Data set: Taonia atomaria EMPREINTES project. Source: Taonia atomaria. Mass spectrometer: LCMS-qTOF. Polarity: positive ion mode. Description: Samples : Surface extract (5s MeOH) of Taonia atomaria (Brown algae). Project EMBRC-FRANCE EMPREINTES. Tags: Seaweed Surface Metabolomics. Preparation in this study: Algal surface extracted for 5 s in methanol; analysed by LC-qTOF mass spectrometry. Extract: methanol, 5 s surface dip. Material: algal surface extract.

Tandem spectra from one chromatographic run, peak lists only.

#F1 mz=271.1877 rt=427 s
<pre>
[240.237,100]
[241.241,14]
[226.971,7]
[208.962,7]
[254.254,6]
[251.111,5]
[248.129,4]
[186.972,4]
[230.998,4]
[130.013,3]
</pre>

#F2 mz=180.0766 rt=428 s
<pre>
[56.959,100]
[97.993,20]
[134.016,18]
[116.005,9]
[148.967,4]
[122.023,4]
[140.956,4]
[59.045,4]
[150.018,3]
[99.005,3]
</pre>

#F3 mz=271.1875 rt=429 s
<pre>
[240.237,100]
[251.112,30]
[241.240,25]
[248.128,19]
[226.971,19]
[57.065,14]
[190.949,11]
[148.023,10]
[254.252,9]
[144.001,9]
</pre>

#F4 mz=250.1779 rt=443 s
<pre>
[184.975,100]
[229.034,27]
[174.990,23]
[186.971,22]
[166.963,18]
[84.960,18]
[202.985,15]
[204.981,15]
[138.996,13]
[57.065,12]
</pre>

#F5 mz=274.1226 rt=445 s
<pre>
[251.112,100]
[234.957,26]
[233.102,19]
[248.128,13]
[252.967,11]
[215.091,11]
[229.033,8]
[252.115,7]
[57.064,7]
[212.969,6]
</pre>

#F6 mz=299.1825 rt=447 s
<pre>
[251.112,100]
[157.066,78]
[299.187,66]
[178.062,53]
[240.236,41]
[186.060,38]
[233.101,20]
[177.055,20]
[148.060,16]
[215.092,14]
</pre>

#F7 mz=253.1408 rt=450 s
<pre>
[84.960,100]
[138.996,61]
[162.012,61]
[125.990,42]
[229.035,25]
[212.970,23]
[144.001,21]
[186.970,20]
[184.975,17]
[204.980,14]
</pre>

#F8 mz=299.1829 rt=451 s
<pre>
[157.066,100]
[178.063,71]
[240.237,43]
[186.060,42]
[251.112,33]
[148.060,26]
[299.187,24]
[177.055,19]
[258.126,16]
[254.966,14]
</pre>

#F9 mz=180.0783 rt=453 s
<pre>
[56.959,100]
[97.993,40]
[134.017,34]
[116.005,15]
[150.020,9]
[157.066,9]
[126.048,7]
[116.975,7]
[98.986,6]
[74.973,6]
</pre>

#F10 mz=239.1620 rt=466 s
<pre>
[157.066,100]
[148.060,22]
[200.002,17]
[139.055,11]
[203.131,11]
[176.985,7]
[195.050,6]
[158.975,6]
[181.990,5]
[149.028,5]
</pre>

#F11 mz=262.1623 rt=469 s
<pre>
[203.130,100]
[91.055,36]
[204.133,22]
[117.073,19]
[79.020,17]
[61.006,7]
[95.017,6]
[219.125,6]
[129.074,5]
[201.115,4]
</pre>

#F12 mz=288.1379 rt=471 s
<pre>
[265.127,100]
[262.144,20]
[247.117,20]
[229.107,14]
[266.131,12]
[157.065,10]
[69.067,8]
[57.064,6]
[223.082,6]
[81.069,5]
</pre>

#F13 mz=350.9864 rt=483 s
<pre>
[306.943,100]
[288.932,89]
[98.986,59]
[167.000,47]
[311.113,44]
[168.994,43]
[270.923,39]
[57.064,34]
[69.067,27]
[310.241,26]
</pre>

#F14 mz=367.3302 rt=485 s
<pre>
[349.324,100]
[183.191,90]
[367.335,78]
[98.986,37]
[327.126,12]
[184.175,12]
[166.999,11]
[325.094,11]
[174.998,8]
[148.989,7]
</pre>

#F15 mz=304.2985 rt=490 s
<pre>
[91.055,100]
[212.242,72]
[58.060,26]
[213.246,13]
[92.059,13]
[238.951,8]
[256.960,8]
[265.146,7]
[279.143,4]
[220.941,4]
</pre>

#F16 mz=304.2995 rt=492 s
<pre>
[91.055,100]
[212.242,63]
[304.303,56]
[58.060,28]
[213.246,11]
[279.143,6]
[256.960,6]
[265.145,5]
[238.950,4]
[84.960,3]
</pre>

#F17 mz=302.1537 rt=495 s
<pre>
[91.055,100]
[212.242,74]
[279.143,70]
[58.060,28]
[261.132,18]
[276.160,12]
[254.965,12]
[240.237,12]
[243.123,11]
[256.959,11]
</pre>

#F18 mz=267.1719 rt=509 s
<pre>
[98.986,100]
[184.974,43]
[116.998,14]
[91.055,12]
[166.963,9]
[202.986,9]
[57.065,9]
[207.990,8]
[226.001,8]
[174.991,4]
</pre>

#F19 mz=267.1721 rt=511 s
<pre>
[98.986,100]
[184.974,50]
[57.065,15]
[202.985,13]
[116.998,11]
[207.991,11]
[226.001,10]
[91.055,9]
[166.963,8]
[59.045,5]
</pre>

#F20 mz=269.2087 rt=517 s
<pre>
[98.986,100]
[184.974,51]
[57.065,13]
[116.998,12]
[95.087,11]
[226.001,10]
[202.986,9]
[166.964,8]
[207.990,8]
[69.067,7]
</pre>

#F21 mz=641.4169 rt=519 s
<pre>
[549.364,100]
[221.159,96]
[203.149,46]
[165.096,39]
[550.367,36]
[157.106,28]
[149.101,28]
[121.105,25]
[159.122,24]
[215.148,24]
</pre>

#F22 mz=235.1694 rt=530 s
<pre>
[163.080,100]
[57.065,64]
[179.112,62]
[177.097,34]
[195.107,17]
[182.112,15]
[173.106,11]
[180.116,10]
[164.084,10]
[212.969,7]
</pre>

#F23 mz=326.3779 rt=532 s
<pre>
[326.382,100]
[186.227,11]
[98.986,7]
[57.065,1]
[184.211,1]
[71.084,1]
</pre>

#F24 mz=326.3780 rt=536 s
<pre>
[326.382,100]
[186.227,11]
[98.986,7]
[57.065,2]
[304.191,1]
[187.231,1]
[184.212,1]
[71.083,1]
[46.057,1]
[283.229,1]
</pre>

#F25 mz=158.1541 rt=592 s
<pre>
[58.060,100]
[99.046,18]
[85.065,17]
[102.130,15]
[123.120,12]
[81.069,7]
[105.041,6]
[55.013,5]
[83.049,4]
[59.064,4]
</pre>

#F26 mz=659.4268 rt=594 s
<pre>
[109.104,100]
[213.133,15]
[147.085,14]
[199.153,12]
[149.101,11]
[135.085,11]
[119.089,10]
[173.137,10]
[157.106,9]
[161.101,9]
</pre>

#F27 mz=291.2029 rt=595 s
<pre>
[109.104,100]
[119.089,15]
[145.106,14]
[67.051,13]
[157.106,13]
[105.072,12]
[183.122,10]
[81.069,9]
[93.071,9]
[110.107,9]
</pre>

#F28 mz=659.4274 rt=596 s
<pre>
[109.104,100]
[213.133,14]
[147.085,12]
[199.154,9]
[135.085,9]
[119.089,9]
[149.101,8]
[110.107,8]
[197.138,7]
[157.106,7]
</pre>

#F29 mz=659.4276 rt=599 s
<pre>
[109.104,100]
[213.133,13]
[147.085,11]
[199.154,11]
[149.101,11]
[135.085,10]
[119.089,10]
[173.138,9]
[161.101,8]
[157.106,8]
</pre>

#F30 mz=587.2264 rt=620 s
<pre>
[543.246,100]
[527.214,70]
[511.219,49]
[544.247,36]
[89.061,32]
[133.090,29]
[483.222,27]
[512.222,19]
[545.261,12]
[501.234,11]
</pre>

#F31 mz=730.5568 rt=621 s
<pre>
[184.079,100]
[406.334,82]
[173.137,38]
[133.090,33]
[446.351,31]
[89.061,28]
[407.337,23]
[428.344,23]
[625.487,21]
[575.507,17]
</pre>

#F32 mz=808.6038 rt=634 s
<pre>
[806.617,100]
[184.078,19]
[504.372,11]
[522.386,10]
[313.277,7]
[703.543,5]
[311.263,4]
[406.330,3]
[520.364,3]
[285.247,3]
</pre>

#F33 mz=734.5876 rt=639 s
<pre>
[732.595,100]
[74.094,3]
[184.079,2]
[406.335,2]
[393.299,2]
[394.307,2]
[446.351,2]
[338.344,2]
[173.137,2]
</pre>

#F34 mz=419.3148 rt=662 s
<pre>
[149.028,100]
[71.083,60]
[57.065,39]
[85.101,25]
[150.032,12]
[167.040,9]
[378.337,4]
[58.068,3]
[86.105,2]
[133.090,2]
</pre>

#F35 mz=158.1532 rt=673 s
<pre>
[58.060,100]
[57.065,21]
[99.046,17]
[85.065,16]
[102.130,16]
[123.120,14]
[81.070,7]
[102.094,7]
[55.012,6]
[59.064,4]
</pre>

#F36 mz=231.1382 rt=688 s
<pre>
[131.089,100]
[175.081,66]
[145.106,27]
[91.055,24]
[132.093,17]
[117.073,13]
[176.084,11]
[157.068,9]
[189.096,7]
[57.065,7]
</pre>

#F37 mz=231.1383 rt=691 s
<pre>
[131.090,100]
[175.081,51]
[145.106,30]
[91.055,17]
[117.073,16]
[157.069,9]
[176.085,8]
[189.095,8]
[129.074,6]
[161.064,5]
</pre>

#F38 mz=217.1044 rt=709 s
<pre>
[215.131,100]
[69.066,2]
[57.065,2]
[121.102,1]
[157.090,1]
[86.098,1]
[144.144,1]
[133.106,1]
[74.094,1]
</pre>

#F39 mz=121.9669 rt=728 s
<pre>
[62.925,100]
[121.970,53]
[94.067,22]
[106.067,20]
[81.069,17]
[98.952,10]
[55.049,9]
</pre>

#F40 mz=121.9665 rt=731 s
<pre>
[62.925,100]
[107.075,21]
[53.032,16]
[81.068,14]
[100.949,11]
</pre>

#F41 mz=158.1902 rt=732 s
<pre>
[58.060,100]
[102.130,55]
[99.046,47]
[85.064,21]
[123.120,16]
[55.012,14]
[81.069,5]
[59.064,5]
[100.113,4]
[67.051,3]
</pre>

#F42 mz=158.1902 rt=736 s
<pre>
[58.060,100]
[102.130,53]
[99.046,53]
[85.065,20]
[123.121,15]
[55.012,11]
[46.057,10]
[81.069,8]
[100.114,8]
[59.064,4]
</pre>

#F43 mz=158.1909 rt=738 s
<pre>
[58.060,100]
[99.046,50]
[102.130,48]
[85.064,18]
[55.012,12]
[123.120,10]
[100.113,7]
[46.057,7]
[81.069,5]
[59.064,4]
</pre>

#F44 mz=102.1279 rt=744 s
<pre>
[102.130,100]
[59.056,64]
[74.095,37]
[57.065,32]
[46.057,28]
[58.060,25]
[100.114,16]
[73.063,7]
[83.086,4]
</pre>

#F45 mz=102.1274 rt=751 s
<pre>
[102.130,100]
[59.056,60]
[57.065,51]
[74.095,32]
[55.048,28]
[46.057,16]
[100.114,16]
[60.040,16]
[83.086,15]
[72.079,12]
</pre>

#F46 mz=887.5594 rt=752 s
<pre>
[591.268,100]
[609.279,60]
[592.271,37]
[610.283,19]
[608.273,16]
[593.275,7]
[611.287,5]
[549.259,4]
[559.239,4]
[869.587,3]
</pre>

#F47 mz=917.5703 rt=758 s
<pre>
[639.292,100]
[640.295,42]
[579.270,28]
[885.584,21]
[607.263,18]
[621.279,17]
[638.283,15]
[580.272,13]
[641.298,10]
[608.266,9]
</pre>

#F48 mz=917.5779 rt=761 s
<pre>
[639.291,100]
[640.297,40]
[579.269,27]
[607.264,21]
[621.282,19]
[885.586,18]
[580.273,14]
[886.587,13]
[638.283,11]
[641.301,9]
</pre>

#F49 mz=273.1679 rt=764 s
<pre>
[180.087,100]
[271.156,48]
[167.078,24]
[106.067,9]
[195.096,5]
[58.060,3]
[240.237,3]
[79.053,3]
[90.092,3]
[247.129,2]
</pre>

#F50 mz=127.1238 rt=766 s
<pre>
[72.079,100]
[55.049,50]
[57.065,32]
[127.127,25]
[69.067,17]
[60.040,17]
[46.057,5]
[83.084,3]
[99.092,3]
[86.097,3]
</pre>

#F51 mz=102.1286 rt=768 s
<pre>
[102.130,100]
[59.056,83]
[57.065,55]
[58.060,50]
[74.095,36]
[72.078,32]
[46.057,24]
[100.114,19]
[56.044,8]
</pre>

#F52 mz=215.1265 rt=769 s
<pre>
[58.060,100]
[172.174,64]
[213.114,57]
[71.084,37]
[83.050,37]
[89.060,23]
[85.103,16]
[46.057,14]
[102.094,11]
[198.188,11]
</pre>

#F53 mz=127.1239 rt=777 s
<pre>
[72.079,100]
[55.048,42]
[57.065,34]
[69.067,23]
[60.040,17]
[46.057,10]
[54.028,7]
[99.094,3]
[85.076,3]
[82.065,3]
</pre>

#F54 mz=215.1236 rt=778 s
<pre>
[213.115,100]
[172.175,96]
[57.065,46]
[85.101,44]
[102.093,25]
[46.057,21]
[90.063,20]
[94.064,10]
</pre>

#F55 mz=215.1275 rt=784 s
<pre>
[215.131,100]
[57.065,4]
[172.174,4]
[213.116,4]
[46.057,3]
[58.060,3]
[74.058,1]
[83.051,1]
[97.067,1]
[196.209,1]
</pre>

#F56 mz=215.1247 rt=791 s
<pre>
[213.116,100]
[172.175,79]
[57.065,61]
[154.126,54]
[72.080,51]
[88.076,50]
[83.047,38]
[46.058,34]
[173.084,29]
[123.119,25]
</pre>

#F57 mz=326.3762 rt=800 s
<pre>
[186.227,100]
[59.044,12]
[184.210,11]
[57.065,10]
[187.230,10]
[98.986,8]
</pre>

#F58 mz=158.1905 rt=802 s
<pre>
[58.060,100]
[102.130,66]
[99.046,48]
[57.065,43]
[85.065,21]
[46.057,15]
[123.121,14]
[55.012,14]
[81.069,9]
[100.114,8]
</pre>

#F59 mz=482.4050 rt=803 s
<pre>
[89.061,100]
[133.090,91]
[283.180,37]
[177.118,29]
[45.025,28]
[195.127,12]
[239.154,11]
[215.131,10]
[107.073,8]
[57.065,7]
</pre>

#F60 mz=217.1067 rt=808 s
<pre>
[215.131,100]
[217.110,96]
[215.261,6]
[55.048,2]
</pre>

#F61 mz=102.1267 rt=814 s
<pre>
[102.130,100]
[57.065,56]
[59.056,47]
[74.095,33]
[46.057,27]
[100.115,21]
[55.049,19]
[72.079,11]
[60.039,10]
[83.085,7]
</pre>

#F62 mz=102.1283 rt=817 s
<pre>
[102.130,100]
[57.065,49]
[59.056,38]
[74.094,29]
[46.057,20]
[72.079,16]
[55.049,14]
[60.040,9]
[45.025,6]
[83.085,5]
</pre>

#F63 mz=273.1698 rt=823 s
<pre>
[273.171,100]
[180.086,29]
[271.193,17]
[167.078,10]
[181.093,10]
[106.068,3]
[182.095,2]
[168.083,2]
[57.064,1]
[74.094,1]
</pre>

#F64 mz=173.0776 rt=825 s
<pre>
[74.059,100]
[130.163,85]
[57.064,44]
[72.078,30]
[60.039,20]
[102.094,14]
[129.094,12]
[86.097,10]
[83.049,10]
[97.065,9]
</pre>

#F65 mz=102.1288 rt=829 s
<pre>
[102.130,100]
[57.065,54]
[59.056,48]
[74.095,32]
[46.057,20]
[100.113,18]
[83.086,12]
[72.079,7]
[60.077,2]
</pre>

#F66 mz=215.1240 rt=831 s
<pre>
[213.115,100]
[58.060,88]
[46.057,68]
[172.175,55]
[74.057,49]
[83.049,25]
[86.095,22]
[144.143,17]
[171.109,17]
[95.088,15]
</pre>

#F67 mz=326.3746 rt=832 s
<pre>
[186.227,100]
[57.065,13]
[184.211,11]
[59.044,11]
[58.060,9]
[98.986,6]
</pre>

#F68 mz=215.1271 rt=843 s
<pre>
[215.131,100]
[172.175,3]
[58.060,3]
[213.115,3]
[83.049,1]
[70.063,1]
[46.058,1]
[91.054,1]
[100.077,1]
[171.108,1]
</pre>

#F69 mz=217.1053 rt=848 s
<pre>
[215.131,100]
[215.262,2]
</pre>

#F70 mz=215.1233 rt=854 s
<pre>
[213.116,100]
[57.064,93]
[172.175,76]
[74.058,46]
[46.057,46]
[83.049,43]
[154.128,40]
[123.121,37]
[85.102,33]
[173.178,24]
</pre>

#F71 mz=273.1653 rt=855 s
<pre>
[180.086,100]
[271.193,65]
[167.078,37]
[106.067,10]
[258.120,7]
[57.065,5]
[240.236,5]
[215.093,3]
[121.103,3]
[176.149,3]
</pre>

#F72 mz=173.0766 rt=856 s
<pre>
[130.163,100]
[74.058,36]
[57.064,36]
[114.131,19]
[72.077,16]
[88.076,12]
[85.065,10]
[131.168,8]
[171.100,7]
[148.982,7]
</pre>

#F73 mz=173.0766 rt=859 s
<pre>
[130.163,100]
[74.058,36]
[57.065,28]
[72.079,20]
[131.167,9]
[70.062,7]
[86.061,7]
[71.083,6]
[83.049,5]
[148.980,5]
</pre>

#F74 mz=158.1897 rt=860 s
<pre>
[58.060,100]
[102.130,58]
[99.046,49]
[85.065,15]
[123.120,13]
[55.012,12]
[46.057,11]
[81.069,7]
[100.114,6]
[103.133,4]
</pre>

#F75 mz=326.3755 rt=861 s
<pre>
[186.227,100]
[184.211,16]
[57.065,15]
[59.044,8]
[98.986,5]
</pre>

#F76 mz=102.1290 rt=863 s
<pre>
[102.130,100]
[57.065,48]
[59.056,34]
[74.095,27]
[46.057,23]
[100.114,18]
[55.049,15]
[60.040,12]
[72.079,8]
[83.087,4]
</pre>

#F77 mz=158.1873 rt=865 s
<pre>
[58.060,100]
[102.130,63]
[99.046,53]
[57.065,44]
[85.065,16]
[123.120,13]
[55.012,13]
[46.057,12]
[81.069,6]
[100.114,6]
</pre>

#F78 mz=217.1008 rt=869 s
<pre>
[215.130,100]
[122.064,1]
[46.057,1]
</pre>

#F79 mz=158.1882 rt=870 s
<pre>
[58.060,100]
[102.130,58]
[99.046,49]
[57.065,48]
[85.065,18]
[55.012,15]
[46.057,13]
[123.120,10]
[102.093,8]
[100.113,7]
</pre>

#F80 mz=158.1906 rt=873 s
<pre>
[58.060,100]
[102.130,56]
[99.046,42]
[85.065,20]
[55.012,14]
[123.121,11]
[46.057,9]
[102.093,7]
[81.069,6]
[59.064,3]
</pre>

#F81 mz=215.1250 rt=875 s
<pre>
[58.060,100]
[213.114,84]
[46.057,60]
[74.058,49]
[172.177,46]
[83.049,38]
[56.045,38]
[98.062,25]
[70.063,24]
[123.120,18]
</pre>

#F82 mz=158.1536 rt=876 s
<pre>
[58.060,100]
[99.046,69]
[102.130,61]
[85.065,13]
[123.120,13]
[55.012,7]
[46.057,6]
[100.114,6]
[81.069,4]
[103.134,4]
</pre>

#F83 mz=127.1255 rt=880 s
<pre>
[72.079,100]
[55.049,38]
[69.067,29]
[57.065,23]
[127.127,22]
[60.040,19]
[46.057,7]
[54.028,7]
[99.093,5]
[82.064,5]
</pre>

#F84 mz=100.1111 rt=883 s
<pre>
[58.060,100]
[59.056,79]
[57.065,69]
[100.114,59]
[55.049,43]
[74.095,42]
[46.057,27]
[70.063,11]
[98.099,8]
</pre>

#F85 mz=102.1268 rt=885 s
<pre>
[102.130,100]
[57.065,40]
[74.095,34]
[59.056,20]
[60.040,15]
[46.057,15]
[100.115,12]
[72.079,8]
[83.085,5]
</pre>

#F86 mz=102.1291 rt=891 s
<pre>
[102.130,100]
[57.065,45]
[58.060,39]
[74.095,35]
[59.056,32]
[46.057,23]
[100.114,17]
[55.049,14]
[72.079,9]
[83.085,4]
</pre>

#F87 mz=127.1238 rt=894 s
<pre>
[72.079,100]
[55.049,43]
[57.065,34]
[60.040,24]
[127.127,23]
[69.067,12]
[82.065,7]
[99.094,6]
[54.028,5]
[46.057,5]
</pre>

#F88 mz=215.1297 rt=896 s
<pre>
[215.130,100]
[213.114,3]
[57.065,2]
[172.175,2]
[46.057,2]
[71.083,2]
[55.048,2]
[81.069,1]
[74.059,1]
[123.120,1]
</pre>

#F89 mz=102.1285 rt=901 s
<pre>
[102.130,100]
[57.065,69]
[58.060,47]
[74.095,35]
[55.048,28]
[46.057,21]
[100.114,19]
[72.079,14]
[83.084,4]
[52.997,3]
</pre>

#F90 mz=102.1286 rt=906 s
<pre>
[102.130,100]
[57.065,53]
[58.060,45]
[59.056,34]
[74.094,29]
[46.057,24]
[100.114,23]
[60.040,15]
[72.079,13]
[55.049,13]
</pre>

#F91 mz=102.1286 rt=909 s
<pre>
[102.130,100]
[58.060,55]
[74.095,35]
[59.055,33]
[46.057,26]
[100.115,20]
[55.049,16]
[72.078,15]
[60.040,11]
[83.085,5]
</pre>

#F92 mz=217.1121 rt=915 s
<pre>
[215.131,100]
[217.110,98]
[215.259,1]
[120.084,1]
</pre>

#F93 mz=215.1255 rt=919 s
<pre>
[213.116,100]
[58.060,77]
[172.174,76]
[46.057,44]
[74.058,40]
[70.063,37]
[83.049,35]
[99.046,24]
[159.098,22]
[123.120,17]
</pre>

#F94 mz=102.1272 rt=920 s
<pre>
[102.130,100]
[58.060,37]
[57.065,34]
[59.056,30]
[74.095,30]
[100.114,19]
[46.057,14]
[55.049,13]
[72.079,9]
[75.099,2]
</pre>

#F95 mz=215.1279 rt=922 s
<pre>
[215.130,100]
[213.116,4]
[172.176,3]
[58.060,2]
[74.058,1]
[55.049,1]
[71.084,1]
[46.058,1]
[83.050,1]
[80.949,1]
</pre>

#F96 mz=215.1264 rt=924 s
<pre>
[213.114,100]
[57.065,84]
[172.176,73]
[83.049,54]
[46.057,53]
[123.120,23]
[172.137,21]
[70.062,19]
[99.044,17]
[113.074,15]
</pre>

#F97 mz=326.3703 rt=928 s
<pre>
[186.227,100]
[57.065,15]
[184.211,9]
[98.986,6]
[59.044,5]
[71.082,5]
</pre>

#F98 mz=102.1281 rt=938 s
<pre>
[102.130,100]
[59.056,95]
[58.060,90]
[57.065,47]
[60.040,45]
[74.095,45]
[55.049,34]
[46.057,21]
[60.077,14]
[72.079,12]
</pre>

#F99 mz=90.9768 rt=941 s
<pre>
[55.049,100]
[73.063,79]
[45.025,6]
</pre>

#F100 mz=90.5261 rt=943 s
<pre>
[73.063,100]
[55.049,89]
[72.079,9]
[45.025,6]
[56.960,5]
[71.950,4]
[88.024,2]
</pre>
